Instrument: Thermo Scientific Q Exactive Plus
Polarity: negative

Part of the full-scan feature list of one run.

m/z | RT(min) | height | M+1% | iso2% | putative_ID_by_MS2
131.0462 | 0.76 | 1.7e7 | - | - |
295.0005 | 0.76 | 8.5e6 | - | - | C6H9N4O6P2-
114.0196 | 0.76 | 2.8e6 | - | - |
258.0290 | 0.76 | 2.2e6 | - | - |
167.9972 | 0.76 | 1.5e6 | - | - |
127.0513 | 0.76 | 1.1e6 | - | - |
132.0301 | 0.77 | 2.3e8 | 4 | 1 | C4H6NO4-
124.0072 | 0.77 | 1.8e8 | 2 | 4 |
174.0883 | 0.77 | 4.3e7 | 6 | - |
131.0825 | 0.77 | 3.0e7 | 5 | - |
118.0509 | 0.77 | 1.3e7 | - | - |
299.1030 | 0.77 | 1.0e7 | - | - |
210.0651 | 0.77 | 6.4e6 | - | - |
309.0163 | 0.77 | 4.5e6 | - | - |
226.0391 | 0.77 | 3.8e6 | - | - |
115.0036 | 0.77 | 3.2e6 | - | - |
197.9399 | 0.77 | 2.6e6 | - | - |
349.1839 | 0.77 | 2.2e6 | - | - |
212.0622 | 0.77 | 2.2e6 | - | - |
321.1414 | 0.77 | 2.1e6 | - | - |
286.0602 | 0.77 | 2.1e6 | - | - |
307.1257 | 0.77 | 1.9e6 | - | - |
176.0564 | 0.77 | 1.9e6 | - | - |
189.0516 | 0.77 | 1.7e6 | - | - |
221.9750 | 0.77 | 1.5e6 | - | - |
259.0129 | 0.77 | 1.5e6 | - | - |
271.0606 | 0.77 | 1.4e6 | - | - |
395.0957 | 0.77 | 1.4e6 | - | - |
199.9370 | 0.77 | 1.2e6 | - | - |
260.0887 | 0.77 | 1.1e6 | - | - |
248.0209 | 0.77 | 1.1e6 | - | - |
253.0566 | 0.77 | 1.0e6 | - | - |
146.0458 | 0.79 | 2.0e8 | 5 | 1 | C5H8NO4-
215.0328 | 0.79 | 8.6e7 | 6 | 34 |
243.0179 | 0.79 | 5.4e7 | 6 | 4 | C6H11O8S-
128.0353 | 0.79 | 1.7e7 | 4 | - |
102.0560 | 0.79 | 1.4e7 | 3 | - |
124.9913 | 0.79 | 1.1e7 | - | - |
155.0019 | 0.79 | 6.0e6 | - | - |
377.0854 | 0.79 | 5.4e6 | 15 | 29 |
466.1234 | 0.79 | 3.1e6 | 18 | - |
304.0708 | 0.79 | 3.0e6 | 7 | - |
167.0132 | 0.79 | 2.8e6 | - | - |
326.1092 | 0.79 | 2.6e6 | - | - |
298.1142 | 0.79 | 2.5e6 | 11 | - |
241.0024 | 0.79 | 2.5e6 | - | - |
233.0779 | 0.79 | 2.3e6 | - | - |
219.9783 | 0.79 | 2.1e6 | - | - |
245.0433 | 0.79 | 1.9e6 | - | - |
354.1517 | 0.79 | 1.9e6 | - | - |
331.0547 | 0.79 | 1.9e6 | - | - |
207.0510 | 0.79 | 1.9e6 | - | - |
168.9812 | 0.79 | 1.8e6 | - | - |
474.1462 | 0.79 | 1.6e6 | - | - |
305.0644 | 0.79 | 1.2e6 | - | - |
227.1150 | 0.79 | 1.2e6 | - | - |
327.0935 | 0.79 | 1.1e6 | - | - |
312.0936 | 0.79 | 1.1e6 | - | - |
379.1009 | 0.79 | 1.1e6 | - | - |
199.9693 | 0.79 | 1.1e6 | - | - |
165.0404 | 0.80 | 2.8e7 | - | - | C5H9O6-
213.0075 | 0.80 | 1.8e7 | 5 | 5 |
96.9600 | 0.80 | 1.5e7 | - | - |
225.0616 | 0.80 | 1.5e7 | 8 | - |
195.0510 | 0.80 | 6.8e6 | 6 | - | C6H12O7 [M-H]-
227.0232 | 0.80 | 6.6e6 | - | - |
139.0070 | 0.80 | 4.3e6 | - | - |
234.0256 | 0.80 | 3.3e6 | - | - | C7H8NO8-
261.0728 | 0.80 | 2.9e6 | 9 | - |
341.1088 | 0.80 | 2.8e6 | 12 | - |
203.0675 | 0.80 | 2.5e6 | - | - |
182.9969 | 0.80 | 2.3e6 | - | - |
488.1619 | 0.80 | 2.1e6 | - | - |
274.1045 | 0.80 | 2.1e6 | - | - |
173.0568 | 0.80 | 2.0e6 | - | - |
247.0936 | 0.80 | 2.0e6 | - | - |
113.0243 | 0.80 | 1.9e6 | - | - |
190.0722 | 0.80 | 1.3e6 | - | - |
138.9707 | 0.80 | 1.2e6 | - | - |
94.9808 | 0.80 | 1.1e6 | - | - |
88.9880 | 0.80 | 1.1e6 | - | - |
219.0986 | 0.80 | 1.1e6 | - | - |
284.0987 | 0.80 | 1.1e6 | - | - |
326.1455 | 0.80 | 1.1e6 | - | - |
325.1251 | 0.80 | 9.7e5 | - | - |
179.0561 | 0.81 | 2.8e7 | 6 | 1 |
308.0987 | 0.81 | 1.2e7 | 12 | - | C11H18NO9-
193.0354 | 0.81 | 9.1e6 | 6 | - |
256.0594 | 0.81 | 6.3e6 | - | - |
283.0782 | 0.81 | 5.7e6 | - | - |
223.0460 | 0.81 | 4.3e6 | - | - |
387.1144 | 0.81 | 3.2e6 | 16 | - |
170.9969 | 0.81 | 2.9e6 | - | - |
152.0023 | 0.81 | 2.8e6 | - | - | C3H6NO4S-
351.0569 | 0.81 | 2.6e6 | - | - | C12H15O12-
242.0518 | 0.81 | 2.4e6 | - | - |
328.0708 | 0.81 | 2.4e6 | - | - |
139.9845 | 0.81 | 2.4e6 | 12 | - |
197.0125 | 0.81 | 2.4e6 | - | - |
258.0563 | 0.81 | 1.9e6 | - | - |
428.1407 | 0.81 | 1.7e6 | - | - |
185.0222 | 0.81 | 1.6e6 | - | - |
367.0815 | 0.81 | 1.5e6 | - | - |
206.0128 | 0.81 | 1.4e6 | - | - |
187.1088 | 0.81 | 1.2e6 | - | - |
433.1130 | 0.81 | 1.1e6 | - | - |
418.1120 | 0.81 | 9.9e5 | - | - |
209.0667 | 0.83 | 3.2e6 | - | - | C7H13O7-
266.0883 | 0.83 | 2.8e6 | - | - |
359.0750 | 0.83 | 2.2e6 | 13 | 27 |
149.0090 | 0.83 | 1.5e6 | - | - |
103.0512 | 0.83 | 1.3e6 | - | - |
220.0827 | 0.83 | 1.3e6 | - | - |
448.1127 | 0.83 | 1.2e6 | - | - |
349.1616 | 0.83 | 1.1e6 | - | - |
371.1194 | 0.83 | 1.1e6 | - | - |
237.0616 | 0.83 | 1.0e6 | - | - |
386.0941 | 0.83 | 9.8e5 | - | - |
225.0075 | 0.84 | 2.3e7 | 6 | 4 |
194.9969 | 0.84 | 1.5e7 | 5 | 4 | C5H7O6S-
369.1037 | 0.84 | 8.5e6 | 13 | 3 | C13H21O12-
149.0455 | 0.84 | 7.6e6 | 5 | - |
166.0179 | 0.84 | 7.3e6 | - | - |
139.0513 | 0.84 | 5.0e6 | - | - |
177.0405 | 0.84 | 4.5e6 | 7 | - |
163.0249 | 0.84 | 3.8e6 | - | - |
163.0612 | 0.84 | 3.8e6 | - | - |
129.0194 | 0.84 | 3.1e6 | - | - |
115.0036 | 0.84 | 3.0e6 | - | - |
251.0778 | 0.84 | 2.7e6 | 10 | - | C10H11N4O4-
275.0885 | 0.84 | 2.5e6 | - | - | C10H15N2O7-
119.0349 | 0.84 | 2.5e6 | - | - |
297.0827 | 0.84 | 2.3e6 | - | - |
116.0716 | 0.84 | 2.2e6 | - | - |
290.0707 | 0.84 | 2.0e6 | - | - |
515.1253 | 0.84 | 1.9e6 | - | - |
323.0984 | 0.84 | 1.8e6 | - | - |
191.0562 | 0.84 | 1.7e6 | - | - |
319.1145 | 0.84 | 1.6e6 | - | - |
235.0458 | 0.84 | 1.6e6 | - | - |
190.0358 | 0.84 | 1.2e6 | - | - |
349.1252 | 0.84 | 1.2e6 | - | - |
221.0668 | 0.84 | 1.1e6 | - | - |
105.0192 | 0.84 | 1.1e6 | - | - |
193.0717 | 0.84 | 1.0e6 | - | - |
216.0877 | 0.84 | 9.8e5 | - | - |
174.0407 | 0.85 | 7.8e7 | 6 | - |
133.0142 | 0.85 | 4.6e7 | - | - | C4H5O5-
202.0721 | 0.85 | 3.1e7 | - | - | C8H12NO5-
188.0565 | 0.85 | 1.6e7 | 6 | - | N-acetyl-dl-glutamic acid, C7H11NO5 [M-H]-
355.0882 | 0.85 | 9.1e6 | 13 | - | C12H19O12-
191.0198 | 0.85 | 8.3e6 | - | - |
290.0881 | 0.85 | 7.0e6 | - | - | C11H16NO8-
145.0143 | 0.85 | 5.7e6 | - | - |
234.0619 | 0.85 | 5.4e6 | - | - | C8H12NO7-
243.0622 | 0.85 | 2.9e6 | - | - |
130.0509 | 0.85 | 2.8e6 | - | - |
267.0730 | 0.85 | 2.5e6 | - | - |
292.1038 | 0.85 | 2.4e6 | - | - |
289.0679 | 0.85 | 2.4e6 | - | - |
101.0243 | 0.85 | 2.0e6 | - | - |
353.0726 | 0.85 | 1.8e6 | - | - |
209.0125 | 0.85 | 1.5e6 | - | - |
229.0830 | 0.85 | 1.5e6 | - | - |
205.0354 | 0.85 | 1.5e6 | - | - |
227.0674 | 0.85 | 1.4e6 | - | - |
186.0408 | 0.85 | 1.4e6 | - | - |
204.0514 | 0.85 | 1.4e6 | - | - |
339.0933 | 0.85 | 1.4e6 | - | - |
196.0285 | 0.85 | 1.3e6 | - | - |
172.0617 | 0.85 | 1.3e6 | - | - |
265.0565 | 0.85 | 1.2e6 | - | - |
216.0513 | 0.85 | 1.1e6 | - | - |
182.0460 | 0.86 | 4.3e6 | - | - |
103.0036 | 0.86 | 4.3e6 | - | - |
218.0670 | 0.86 | 2.0e6 | - | - | C8H12NO6-
89.0244 | 0.88 | 8.3e6 | 5 | - |
173.0092 | 0.88 | 1.6e6 | - | - |
175.0248 | 0.89 | 1.1e7 | 6 | - | C6H7O6-
133.0506 | 0.89 | 4.1e6 | 4 | - |
87.0087 | 0.89 | 3.9e6 | 3 | - |
147.0299 | 0.90 | 3.9e7 | 7 | 1 |
157.0143 | 0.90 | 2.0e6 | - | - |
161.0456 | 0.92 | 3.7e6 | 7 | - |
130.0873 | 0.92 | 2.4e6 | 6 | - |
287.0885 | 0.92 | 1.9e6 | 11 | - | C11H15N2O7-
117.0193 | 0.93 | 2.3e7 | 4 | 1 |
159.0663 | 0.93 | 5.8e6 | 7 | - | C7H11O4-
188.0929 | 0.93 | 1.3e6 | 9 | - | C8H14NO4-
277.0864 | 0.97 | 1.0e6 | - | - | gamma-Glutamylmethionine, C10H18N2O5S [M-H]-
164.0717 | 1.02 | 1.7e6 | - | - |
96.9601 | 1.12 | 2.0e6 | - | - |
88.9880 | 1.24 | 1.3e6 | - | - |
174.0407 | 1.27 | 9.8e7 | 6 | 1 |
151.0261 | 1.27 | 5.3e7 | 5 | - |
202.0721 | 1.27 | 3.7e7 | 8 | 1 |
147.0299 | 1.27 | 2.9e7 | 6 | 1 |
89.0244 | 1.27 | 2.8e7 | 3 | - |
160.0438 | 1.27 | 1.2e7 | 14 | 5 |
135.0313 | 1.27 | 1.0e7 | 5 | 8 |
